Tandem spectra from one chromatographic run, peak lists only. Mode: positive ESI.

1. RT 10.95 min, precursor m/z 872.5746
157.125 ... 1, 200.121 ... 2, 475.284 ... 2, 476.300 ... 1, 533.327 ... 2, 591.369 ... 1, 649.413 ... 2, 707.445 ... 2,
765.492 ... 2, 823.537 ... 2, 850.596 ... 1, 870.097 ... 1, 870.599 ... 2, 872.578 ... 100

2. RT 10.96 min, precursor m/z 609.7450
280.266 ... 5, 282.315 ... 11, 310.312 ... 5, 505.348 ... 4, 520.591 ... 4, 607.532 ... 7, 609.746 ... 100

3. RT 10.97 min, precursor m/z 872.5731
87.040 ... 2, 200.125 ... 2, 203.128 ... 3, 229.142 ... 2, 417.244 ... 3, 475.284 ... 3, 533.328 ... 2, 591.375 ... 3,
649.411 ... 2, 650.415 ... 3, 707.448 ... 2, 765.499 ... 3, 823.536 ... 2, 849.580 ... 2, 850.074 ... 2, 872.576 ... 100

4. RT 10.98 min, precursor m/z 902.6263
117.092 ... 2, 447.298 ... 2, 505.338 ... 2, 563.376 ... 3, 679.460 ... 4, 737.507 ... 2, 795.544 ... 1, 902.624 ... 100

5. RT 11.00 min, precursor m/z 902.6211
117.091 ... 3, 175.134 ... 2, 186.122 ... 3, 215.144 ... 2, 389.250 ... 3, 447.289 ... 3, 505.336 ... 3, 563.376 ... 2,
621.422 ... 3, 679.454 ... 2, 680.459 ... 3, 737.504 ... 3, 795.543 ... 3, 902.622 ... 100

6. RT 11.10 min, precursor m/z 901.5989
115.080 ... 2, 200.120 ... 2, 359.207 ... 2, 417.243 ... 4, 475.294 ... 2, 533.335 ... 2, 591.370 ... 3, 649.422 ... 3,
707.463 ... 3, 881.581 ... 2, 899.126 ... 2, 899.624 ... 2, 901.596 ... 100

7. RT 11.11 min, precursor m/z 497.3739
87.045 ... 4, 219.878 ... 3, 318.786 ... 8, 336.807 ... 8, 354.815 ... 3, 381.798 ... 11, 426.795 ... 5, 494.566 ... 100,
495.568 ... 52

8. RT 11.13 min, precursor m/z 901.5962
87.045 ... 3, 200.122 ... 3, 229.143 ... 2, 417.243 ... 5, 475.251 ... 1, 475.288 ... 2, 533.321 ... 2, 591.374 ... 2,
649.418 ... 2, 650.427 ... 2, 707.466 ... 3, 765.503 ... 2, 766.476 ... 1, 766.515 ... 2, 823.541 ... 2, 878.593 ... 1,
899.128 ... 2, 899.639 ... 2, 901.596 ... 100

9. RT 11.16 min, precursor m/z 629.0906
447.303 ... 3, 622.424 ... 3, 629.094 ... 100

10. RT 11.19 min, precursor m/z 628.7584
389.254 ... 2, 409.265 ... 6, 626.395 ... 4, 628.760 ... 100

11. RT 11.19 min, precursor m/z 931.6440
505.334 ... 3, 931.642 ... 100

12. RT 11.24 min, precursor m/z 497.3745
309.814 ... 3, 336.801 ... 7, 381.813 ... 3, 494.566 ... 100, 495.569 ... 43

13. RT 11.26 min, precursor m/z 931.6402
117.088 ... 2, 175.131 ... 2, 186.124 ... 2, 200.122 ... 2, 533.328 ... 2, 563.376 ... 2, 621.420 ... 3, 707.454 ... 2,
881.578 ... 2, 929.172 ... 3, 931.640 ... 100

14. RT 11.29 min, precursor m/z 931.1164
117.087 ... 2, 157.123 ... 2, 200.126 ... 2, 287.184 ... 2, 341.194 ... 1, 475.288 ... 3, 533.336 ... 2, 591.368 ... 3,
649.407 ... 3, 679.458 ... 2, 707.453 ... 4, 765.490 ... 2, 823.490 ... 2, 823.543 ... 1, 928.631 ... 2, 929.146 ... 2,
931.118 ... 100

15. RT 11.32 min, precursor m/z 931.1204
87.046 ... 3, 117.092 ... 2, 200.115 ... 2, 475.286 ... 2, 592.376 ... 2, 649.419 ... 2, 650.419 ... 2, 679.466 ... 2,
707.434 ... 3, 765.496 ... 4, 882.589 ... 2, 929.616 ... 2, 931.122 ... 100

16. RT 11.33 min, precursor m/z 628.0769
389.257 ... 8, 613.079 ... 12, 625.298 ... 11, 625.383 ... 13, 626.310 ... 9, 628.073 ... 100

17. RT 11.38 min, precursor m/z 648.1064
409.269 ... 5, 648.105 ... 100

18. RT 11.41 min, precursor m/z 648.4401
438.276 ... 3, 447.287 ... 3, 563.373 ... 4, 648.439 ... 100

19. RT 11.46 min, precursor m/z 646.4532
81.034 ... 59, 87.048 ... 66, 186.129 ... 100, 233.177 ... 58, 313.200 ... 78, 389.254 ... 54, 447.295 ... 86, 467.307 ... 60,
496.331 ... 57, 505.334 ... 67, 563.380 ... 59, 621.422 ... 64, 643.775 ... 65, 644.102 ... 77

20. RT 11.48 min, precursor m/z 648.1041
186.126 ... 1, 389.252 ... 2, 409.271 ... 2, 438.287 ... 1, 447.293 ... 2, 467.306 ... 1, 621.412 ... 1, 632.099 ... 1,
632.429 ... 1, 632.749 ... 1, 648.105 ... 100

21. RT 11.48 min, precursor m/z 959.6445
87.045 ... 3, 99.082 ... 3, 157.123 ... 2, 159.137 ... 2, 737.486 ... 2, 795.554 ... 2, 957.146 ... 2, 957.661 ... 3,
959.638 ... 100

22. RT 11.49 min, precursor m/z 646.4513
409.266 ... 62, 438.278 ... 73, 438.790 ... 75, 447.290 ... 100, 563.383 ... 55, 632.090 ... 62, 632.433 ... 57, 632.748 ... 59,
643.427 ... 76, 643.594 ... 57, 644.102 ... 64

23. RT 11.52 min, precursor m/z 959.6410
206.142 ... 2, 475.288 ... 2, 533.330 ... 3, 621.429 ... 2, 649.409 ... 3, 707.450 ... 3, 957.667 ... 3, 959.638 ... 100

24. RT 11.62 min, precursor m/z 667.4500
666.777 ... 26, 667.112 ... 41, 667.448 ... 97, 667.788 ... 100

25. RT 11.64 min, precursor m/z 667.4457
510.560 ... 4, 651.439 ... 3, 651.772 ... 5, 667.448 ... 100

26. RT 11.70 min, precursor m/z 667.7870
409.267 ... 2, 438.280 ... 1, 583.902 ... 2, 621.418 ... 1, 651.427 ... 1, 651.776 ... 2, 652.430 ... 1, 665.432 ... 1,
667.787 ... 100

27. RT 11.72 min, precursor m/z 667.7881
157.101 ... 1, 342.721 ... 1, 380.254 ... 1, 389.254 ... 1, 437.281 ... 1, 438.284 ... 1, 447.289 ... 1, 452.289 ... 1,
467.318 ... 1, 505.350 ... 1, 510.558 ... 1, 621.425 ... 2, 651.436 ... 3, 651.762 ... 2, 652.100 ... 2, 666.073 ... 1,
667.788 ... 100

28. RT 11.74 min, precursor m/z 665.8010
380.244 ... 61, 438.780 ... 80, 447.302 ... 61, 481.298 ... 68, 496.327 ... 92, 510.563 ... 61, 563.371 ... 70, 621.422 ... 58,
646.923 ... 70, 651.434 ... 100, 651.767 ... 96, 662.778 ... 98, 663.451 ... 87, 663.511 ... 64

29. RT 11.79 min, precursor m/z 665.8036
380.241 ... 47, 389.241 ... 37, 409.270 ... 73, 409.770 ... 41, 447.293 ... 47, 496.335 ... 44, 551.334 ... 50, 568.371 ... 39,
662.752 ... 48, 663.112 ... 38, 663.460 ... 100

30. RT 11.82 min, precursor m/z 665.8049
383.144 ... 8, 439.204 ... 25, 440.205 ... 8, 495.264 ... 100, 496.273 ... 40, 551.326 ... 83, 552.334 ... 34, 553.336 ... 9,
607.393 ... 52, 608.373 ... 13, 609.404 ... 6, 651.769 ... 6, 662.768 ... 13, 663.459 ... 36

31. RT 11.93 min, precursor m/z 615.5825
612.904 ... 3, 615.580 ... 100

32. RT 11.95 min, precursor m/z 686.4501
467.306 ... 3, 505.335 ... 2, 533.325 ... 2, 670.782 ... 3, 671.125 ... 5, 683.436 ... 2, 686.451 ... 100

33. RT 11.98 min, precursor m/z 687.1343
380.241 ... 2, 394.242 ... 2, 409.272 ... 2, 438.285 ... 2, 559.516 ... 2, 670.780 ... 2, 671.110 ... 3, 671.433 ... 3,
685.439 ... 19, 687.133 ... 100

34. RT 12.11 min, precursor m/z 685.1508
467.311 ... 100, 467.815 ... 68, 682.800 ... 69, 683.398 ... 77

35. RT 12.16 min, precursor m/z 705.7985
686.798 ... 5, 690.469 ... 10, 690.794 ... 4, 705.800 ... 100

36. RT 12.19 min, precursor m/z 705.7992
687.141 ... 4, 690.461 ... 4, 690.797 ... 6, 705.800 ... 100

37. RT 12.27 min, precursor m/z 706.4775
690.127 ... 6, 706.480 ... 100

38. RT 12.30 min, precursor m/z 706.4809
701.548 ... 3, 706.483 ... 100

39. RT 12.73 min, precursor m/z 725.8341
685.437 ... 6, 686.447 ... 3, 725.832 ... 100

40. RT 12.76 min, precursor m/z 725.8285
583.401 ... 3, 685.432 ... 7, 725.830 ... 100

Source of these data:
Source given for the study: food metagenome
Instrument: maXis
Sample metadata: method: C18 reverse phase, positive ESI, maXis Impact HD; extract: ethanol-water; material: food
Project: GFOP - Food - Plate1-26;28
MassIVE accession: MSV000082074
